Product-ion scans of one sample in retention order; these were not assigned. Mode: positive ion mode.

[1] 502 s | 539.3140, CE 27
142.9376 <100>

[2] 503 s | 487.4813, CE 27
255.2301 <4>, 256.2335 <10>, 256.2614 <5>, 257.2364 <12>, 257.2650 <14>, 258.2392 <6>, 258.2683 <13>, 259.2712 <5>, 276.2782 <1>, 487.4786 <100>

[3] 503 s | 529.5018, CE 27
200.1991 <2>, 201.2025 <1>, 244.2253 <2>, 245.2283 <3>, 255.2295 <3>, 256.2342 <3>, 261.7335 <1>, 272.2568 <6>, 273.2597 <5>, 283.2608 <3>, 284.2648 <4>, 300.2874 <2>, 301.2904 <4>, 311.2919 <2>, 312.2963 <3>, 467.4624 <3>, 511.4876 <1>, 529.4984 <100>

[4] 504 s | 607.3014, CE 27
142.9376 <16>, 164.9194 <100>

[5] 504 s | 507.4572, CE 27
148.8315 <2>, 148.8442 <3>, 148.8548 <2>, 148.8655 <2>, 207.1001 <6>, 208.1036 <3>, 256.2616 <36>, 257.2651 <38>, 488.0519 <2>, 494.2192 <2>, 507.4543 <100>

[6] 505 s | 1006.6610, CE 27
219.1732 <19>, 259.1671 <50>, 321.1305 <43>, 377.1931 <46>, 415.1723 <90>, 469.1830 <47>, 471.2353 <42>, 487.1931 <100>, 525.2454 <32>, 527.2964 <36>, 543.2559 <20>, 563.2271 <20>, 581.3088 <31>, 599.3197 <40>, 635.2445 <87>, 653.2553 <39>, 691.3089 <40>, 747.3698 <21>

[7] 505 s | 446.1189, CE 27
89.0588 <6>, 91.0569 <27>, 133.0845 <4>, 149.0440 <16>, 167.0543 <19>, 168.0533 <4>, 225.0412 <6>, 226.0420 <5>, 325.9839 <7>, 341.0161 <5>, 342.0156 <12>, 343.9950 <8>, 359.0257 <31>, 360.0260 <100>

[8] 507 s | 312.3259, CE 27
89.0590 <1>, 133.0848 <1>, 209.1156 <1>, 210.1190 <2>, 238.1139 <1>, 312.3238 <100>

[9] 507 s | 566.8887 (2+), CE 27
90.9760 <4>, 121.1001 <4>, 138.0515 <20>, 158.9629 <12>, 173.4963 <12>, 173.5055 <8>, 226.9499 <100>, 266.1381 <4>, 362.9231 <5>, 387.5978 <4>, 394.4029 <5>, 408.0211 <5>, 891.6345 <4>

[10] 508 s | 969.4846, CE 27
184.0726 <13>, 198.9738 <25>, 230.0646 <11>, 278.9385 <65>, 296.9498 <41>, 337.2714 <100>, 407.0593 <14>, 461.2027 <31>, 479.2141 <13>, 553.2507 <21>, 615.2048 <35>, 633.2149 <94>, 969.4788 <13>

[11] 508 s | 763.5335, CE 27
84.8350 <3>, 84.8383 <2>, 173.5006 <1>, 184.0719 <1>, 337.2328 <1>, 763.5276 <100>

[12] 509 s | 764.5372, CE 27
84.9466 <3>, 84.9499 <2>, 184.0719 <1>, 764.5311 <100>

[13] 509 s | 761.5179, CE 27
184.0720 <44>, 185.0757 <5>, 279.2298 <2>, 319.2221 <2>, 465.2786 <4>, 467.2939 <3>, 761.5115 <100>

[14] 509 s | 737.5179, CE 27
81.9445 <3>, 81.9476 <2>, 148.8396 <1>, 186.1748 <1>, 264.9993 <1>, 286.7590 <1>, 294.8761 <1>, 314.8031 <1>, 317.2644 <1>, 337.2316 <1>, 357.1973 <1>, 406.9684 <1>, 407.0165 <1>, 407.0551 <1>, 407.1158 <1>, 613.4368 <1>, 669.4662 <1>, 737.5124 <100>

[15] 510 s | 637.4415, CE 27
217.0796 <34>, 257.1107 <17>, 325.2087 <14>, 337.1752 <7>, 339.1884 <7>, 355.1834 <10>, 357.1987 <100>, 637.4366 <53>

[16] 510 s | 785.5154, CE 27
184.0720 <74>, 185.0756 <10>, 503.2556 <11>, 785.5089 <100>

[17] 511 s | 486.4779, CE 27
228.2307 <7>, 229.2342 <10>, 230.2373 <5>, 255.2303 <3>, 256.2337 <6>, 256.2617 <4>, 257.2367 <4>, 257.2652 <7>, 258.2685 <4>, 283.2614 <3>, 284.2647 <8>, 285.2677 <7>, 486.4760 <100>

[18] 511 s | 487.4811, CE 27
228.2306 <4>, 229.2341 <8>, 230.2372 <6>, 231.2402 <2>, 255.2299 <1>, 256.2334 <3>, 256.2616 <3>, 257.2364 <4>, 257.2650 <6>, 258.2394 <2>, 258.2683 <5>, 259.2715 <2>, 283.2615 <1>, 284.2646 <5>, 285.2675 <7>, 286.2702 <5>, 487.4785 <100>

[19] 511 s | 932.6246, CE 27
203.1051 <4>, 259.1674 <100>

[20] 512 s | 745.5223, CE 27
76.9167 <1>, 148.8297 <1>, 148.8392 <2>, 148.8484 <3>, 148.8573 <2>, 148.8661 <1>, 148.8742 <1>, 159.1289 <1>, 164.9191 <2>, 184.0721 <25>, 191.0676 <1>, 232.9059 <2>, 297.0881 <1>, 378.4000 <1>, 465.2785 <5>, 467.2945 <8>, 507.9008 <1>, 745.5173 <100>

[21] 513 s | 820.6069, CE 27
86.0959 <5>, 184.0720 <100>, 637.4758 <22>, 820.6061 <4>

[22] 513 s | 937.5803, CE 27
415.1718 <7>, 416.1760 <9>, 417.1777 <12>, 418.1823 <5>, 472.2383 <7>, 473.2402 <8>, 474.2433 <5>, 528.3005 <7>, 529.3033 <14>, 530.3060 <6>, 564.2276 <5>, 565.2303 <6>, 583.2399 <4>, 621.2936 <6>, 677.3566 <3>, 678.3566 <4>, 734.4196 <5>, 937.5732 <100>

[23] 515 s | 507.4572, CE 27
228.2305 <26>, 229.2339 <22>, 256.2617 <13>, 257.2651 <13>, 507.4542 <100>

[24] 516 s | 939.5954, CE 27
661.4028 <2>, 939.5894 <100>

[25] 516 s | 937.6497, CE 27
415.1720 <47>, 416.1754 <95>, 417.1781 <86>, 418.1810 <30>, 471.2341 <30>, 472.2378 <75>, 473.2407 <79>, 474.2435 <35>, 528.3002 <73>, 529.3027 <100>, 530.3056 <52>, 564.2271 <34>, 565.2296 <47>, 583.2396 <32>, 621.2921 <35>, 677.3550 <33>, 678.3578 <35>, 734.4199 <36>

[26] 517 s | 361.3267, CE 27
118.9140 <6>, 176.8890 <6>, 274.3224 <8>, 361.3246 <100>

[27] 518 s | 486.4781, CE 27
201.2030 <1>, 228.2307 <8>, 229.2341 <11>, 230.2373 <5>, 255.2303 <2>, 256.2336 <4>, 256.2616 <3>, 257.2366 <3>, 257.2651 <6>, 258.2683 <3>, 283.2613 <4>, 284.2646 <9>, 285.2676 <7>, 486.4758 <100>

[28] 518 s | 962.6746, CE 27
87.0911 <30>, 227.1573 <35>, 373.1401 <35>, 408.1863 <37>, 415.1733 <53>, 471.2346 <70>, 504.4715 <32>, 513.6173 <39>, 527.2952 <100>, 569.1511 <41>, 651.5995 <40>, 896.2625 <35>

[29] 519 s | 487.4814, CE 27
201.2027 <1>, 228.2306 <5>, 229.2339 <10>, 230.2372 <7>, 231.2396 <2>, 255.2295 <1>, 256.2333 <3>, 256.2617 <2>, 257.2362 <3>, 257.2652 <4>, 258.2384 <2>, 258.2672 <3>, 259.2707 <2>, 284.2646 <6>, 285.2672 <7>, 286.2702 <4>, 313.2984 <1>, 487.4783 <100>

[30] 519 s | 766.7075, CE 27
429.3694 <100>, 654.3352 <6>, 711.3816 <7>

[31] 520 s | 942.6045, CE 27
337.2711 <100>, 942.5985 <33>

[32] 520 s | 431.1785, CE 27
431.1066 <1>, 431.1214 <1>, 431.1761 <100>, 431.2456 <1>

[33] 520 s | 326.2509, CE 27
173.4978 <2>, 326.2487 <100>

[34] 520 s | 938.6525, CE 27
416.1756 <70>, 417.1779 <77>, 418.1815 <54>, 472.2386 <45>, 473.2411 <66>, 474.2427 <72>, 528.3004 <59>, 529.3027 <100>, 530.3068 <77>, 566.2350 <29>, 583.2405 <31>, 584.2427 <52>, 585.2479 <29>, 622.2963 <38>, 677.3522 <29>, 678.3567 <41>, 734.4189 <41>, 735.4233 <47>

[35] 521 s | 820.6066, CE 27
184.0720 <100>, 637.4758 <33>, 761.4685 <7>, 820.6004 <4>

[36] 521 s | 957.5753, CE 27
240.7805 <4>, 399.8681 <4>, 417.9219 <4>, 440.1506 <4>, 536.9037 <4>, 616.3205 <4>, 642.0001 <4>, 730.0914 <4>, 915.8930 <4>, 957.5673 <100>

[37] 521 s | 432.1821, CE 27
432.1096 <1>, 432.1234 <1>, 432.1789 <100>, 432.2343 <1>, 432.2485 <1>

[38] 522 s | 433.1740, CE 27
433.1057 <1>, 433.1762 <100>, 433.2474 <1>

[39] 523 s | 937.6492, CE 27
415.1729 <58>, 416.1752 <100>, 417.1781 <80>, 418.1802 <36>, 472.2370 <69>, 473.2404 <85>, 474.2433 <37>, 527.2960 <29>, 528.3008 <71>, 529.3025 <93>, 530.3052 <58>, 564.2279 <35>, 565.2299 <60>, 583.2393 <45>, 621.2919 <47>, 678.3574 <37>, 733.4145 <30>, 734.4180 <39>

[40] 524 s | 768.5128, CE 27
431.1756 <100>

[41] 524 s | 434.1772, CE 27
434.1758 <100>, 434.2424 <1>

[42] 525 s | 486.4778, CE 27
200.1995 <8>, 201.2030 <9>, 202.2062 <3>, 206.1888 <2>, 228.2306 <3>, 229.2340 <4>, 230.2371 <2>, 256.2336 <2>, 256.2613 <2>, 257.2651 <3>, 258.2684 <2>, 283.2613 <1>, 284.2645 <4>, 285.2675 <3>, 311.2921 <2>, 312.2956 <7>, 313.2986 <8>, 486.4756 <100>

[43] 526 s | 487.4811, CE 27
200.1996 <5>, 201.2029 <9>, 202.2061 <5>, 206.1886 <2>, 207.1925 <3>, 228.2302 <2>, 229.2340 <4>, 230.2371 <3>, 257.2362 <2>, 257.2650 <3>, 258.2679 <2>, 284.2644 <2>, 285.2677 <3>, 286.2706 <2>, 312.2950 <4>, 313.2984 <7>, 314.3010 <6>, 487.4783 <100>

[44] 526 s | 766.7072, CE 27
148.8370 <4>, 411.3591 <5>, 429.3697 <100>, 598.2734 <5>, 654.3342 <21>, 693.3702 <10>, 711.3811 <26>

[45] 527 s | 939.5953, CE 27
661.4031 <2>, 939.5893 <100>

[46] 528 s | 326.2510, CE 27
81.0693 <1>, 95.0850 <1>, 97.1006 <1>, 99.9279 <1>, 103.0377 <1>, 137.1157 <1>, 138.9621 <1>, 170.0331 <1>, 190.0214 <1>, 262.1268 <1>, 280.9319 <1>, 326.2487 <100>

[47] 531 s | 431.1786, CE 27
431.1065 <1>, 431.1758 <100>, 431.2460 <1>

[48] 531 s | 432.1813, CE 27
432.1099 <1>, 432.1234 <1>, 432.1789 <100>, 432.2487 <1>

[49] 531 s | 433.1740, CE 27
433.1764 <100>

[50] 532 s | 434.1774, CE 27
109.1003 <1>, 217.1832 <1>, 225.2473 <1>, 434.1758 <100>

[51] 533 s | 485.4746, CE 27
200.1996 <12>, 201.2030 <8>, 228.2306 <6>, 229.2340 <5>, 255.2300 <3>, 256.2336 <3>, 256.2616 <4>, 257.2651 <4>, 283.2611 <4>, 284.2645 <5>, 311.2923 <6>, 312.2957 <11>, 485.4726 <100>

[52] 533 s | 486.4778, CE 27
200.1995 <8>, 201.2029 <9>, 202.2061 <3>, 206.1891 <2>, 228.2307 <3>, 229.2340 <5>, 230.2374 <2>, 256.2335 <3>, 256.2614 <2>, 257.2368 <2>, 257.2650 <4>, 258.2683 <2>, 284.2644 <4>, 285.2676 <3>, 311.2920 <2>, 312.2955 <7>, 313.2986 <7>, 486.4755 <100>

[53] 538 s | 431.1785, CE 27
158.9630 <1>, 431.1758 <100>

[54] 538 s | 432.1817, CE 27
432.1096 <1>, 432.1233 <1>, 432.1788 <100>, 432.2343 <1>, 432.2484 <1>

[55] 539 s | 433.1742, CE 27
173.5041 <1>, 365.1023 <1>, 433.1768 <100>

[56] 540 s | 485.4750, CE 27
200.1996 <9>, 201.2030 <6>, 228.2306 <7>, 229.2342 <6>, 255.2301 <3>, 256.2336 <4>, 256.2616 <5>, 257.2652 <5>, 283.2611 <5>, 284.2645 <6>, 311.2923 <4>, 312.2957 <8>, 485.4725 <100>

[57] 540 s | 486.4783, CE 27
200.1996 <5>, 201.2030 <7>, 202.2062 <3>, 228.2305 <4>, 229.2340 <6>, 230.2370 <3>, 256.2336 <4>, 256.2611 <2>, 257.2366 <2>, 257.2650 <4>, 258.2684 <2>, 283.2612 <2>, 284.2645 <5>, 285.2676 <4>, 311.2924 <2>, 312.2955 <6>, 313.2985 <6>, 486.4756 <100>

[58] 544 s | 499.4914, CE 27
90.9761 <1>, 158.9629 <3>, 226.9499 <3>, 242.2462 <6>, 243.2496 <5>, 255.2304 <1>, 256.2349 <1>, 256.2617 <11>, 257.2652 <12>, 269.2455 <8>, 270.2490 <9>, 270.2744 <2>, 271.2807 <1>, 274.2728 <1>, 283.2613 <4>, 284.2646 <5>, 499.4880 <100>

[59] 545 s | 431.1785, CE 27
90.9762 <1>, 158.9630 <1>, 226.9499 <1>, 431.1757 <100>

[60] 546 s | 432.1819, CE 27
432.1100 <1>, 432.1789 <100>, 432.2483 <1>

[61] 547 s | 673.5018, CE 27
89.0592 <4>, 133.0851 <5>, 184.0720 <88>, 335.2170 <9>, 673.4966 <100>

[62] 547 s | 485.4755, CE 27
200.1996 <9>, 201.2030 <5>, 228.2306 <7>, 229.2341 <6>, 255.2300 <4>, 256.2336 <4>, 256.2616 <4>, 257.2651 <5>, 283.2612 <4>, 284.2646 <6>, 311.2923 <4>, 312.2957 <8>, 485.4724 <100>

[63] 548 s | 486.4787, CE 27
200.1995 <7>, 201.2027 <7>, 202.2054 <2>, 228.2306 <4>, 229.2340 <6>, 230.2378 <3>, 256.2333 <3>, 256.2618 <3>, 257.2363 <2>, 257.2650 <4>, 258.2687 <2>, 283.2611 <2>, 284.2646 <5>, 285.2673 <4>, 311.2925 <2>, 312.2956 <6>, 313.2984 <6>, 486.4754 <100>

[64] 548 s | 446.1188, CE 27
89.0591 <6>, 91.0569 <24>, 149.0440 <16>, 167.0543 <22>, 225.0410 <6>, 226.0410 <5>, 325.9851 <7>, 341.0151 <6>, 342.0157 <15>, 343.9948 <10>, 359.0258 <31>, 360.0260 <100>

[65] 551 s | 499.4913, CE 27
90.9761 <2>, 158.9629 <4>, 226.9497 <4>, 228.2305 <4>, 229.2336 <3>, 242.2460 <6>, 243.2493 <6>, 256.2615 <7>, 257.2650 <8>, 269.2454 <5>, 270.2487 <6>, 270.2770 <1>, 271.2800 <1>, 283.2612 <4>, 284.2643 <6>, 297.2763 <2>, 298.2799 <4>, 499.4877 <100>

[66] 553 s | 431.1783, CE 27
90.9762 <2>, 158.9630 <3>, 165.0899 <1>, 226.9498 <1>, 413.3740 <1>, 431.1756 <100>

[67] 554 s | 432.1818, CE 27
89.0589 <1>, 90.9760 <1>, 133.0848 <1>, 158.9625 <1>, 226.9493 <1>, 414.3762 <1>, 432.1789 <100>

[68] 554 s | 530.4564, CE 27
81.0692 <46>, 95.0849 <53>, 99.1313 <29>, 106.0073 <31>, 109.1004 <54>, 121.1004 <57>, 141.0986 <27>, 147.1157 <49>, 149.1312 <37>, 175.9443 <27>, 341.3016 <56>, 408.4386 <35>, 493.2413 <33>, 495.4011 <100>

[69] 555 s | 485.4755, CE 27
133.1003 <1>, 200.1994 <9>, 201.2030 <6>, 228.2305 <7>, 229.2340 <6>, 255.2300 <4>, 256.2335 <4>, 256.2614 <5>, 257.2650 <5>, 283.2610 <4>, 284.2645 <7>, 311.2922 <4>, 312.2955 <8>, 485.4722 <100>

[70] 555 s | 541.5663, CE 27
256.2615 <89>, 284.2926 <100>, 312.3237 <91>, 541.5629 <47>

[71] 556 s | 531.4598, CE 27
81.0693 <96>, 96.0078 <85>, 98.0879 <71>, 218.1888 <80>, 256.8369 <86>, 356.1134 <99>, 358.1810 <72>, 406.2474 <100>

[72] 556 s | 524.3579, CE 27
86.0672 <62>, 95.0849 <85>, 159.1638 <74>, 184.0718 <78>, 338.9239 <100>, 405.8361 <71>, 457.8932 <78>

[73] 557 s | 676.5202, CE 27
184.0721 <12>, 232.9062 <1>, 337.2095 <1>, 337.2325 <10>, 338.2358 <9>, 338.3394 <1>, 339.2487 <1>, 339.2873 <1>, 339.3423 <1>, 340.2510 <1>, 340.2899 <1>, 393.2582 <3>, 394.2614 <3>, 640.4572 <1>, 676.5157 <100>

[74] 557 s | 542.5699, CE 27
256.2617 <81>, 257.2652 <72>, 284.2928 <79>, 285.2961 <84>, 312.3239 <73>, 313.3273 <100>, 542.5665 <83>

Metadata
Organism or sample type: Helicoverpa armigera
Instrument: Thermo Fusion Tribrid Orbitrap
Material: whole larvae
Medium: artificial diet
Time: late response (48 h)
Method: positive mode
Treatment: artificial diet (control)
Run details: sample source: Late
Dataset: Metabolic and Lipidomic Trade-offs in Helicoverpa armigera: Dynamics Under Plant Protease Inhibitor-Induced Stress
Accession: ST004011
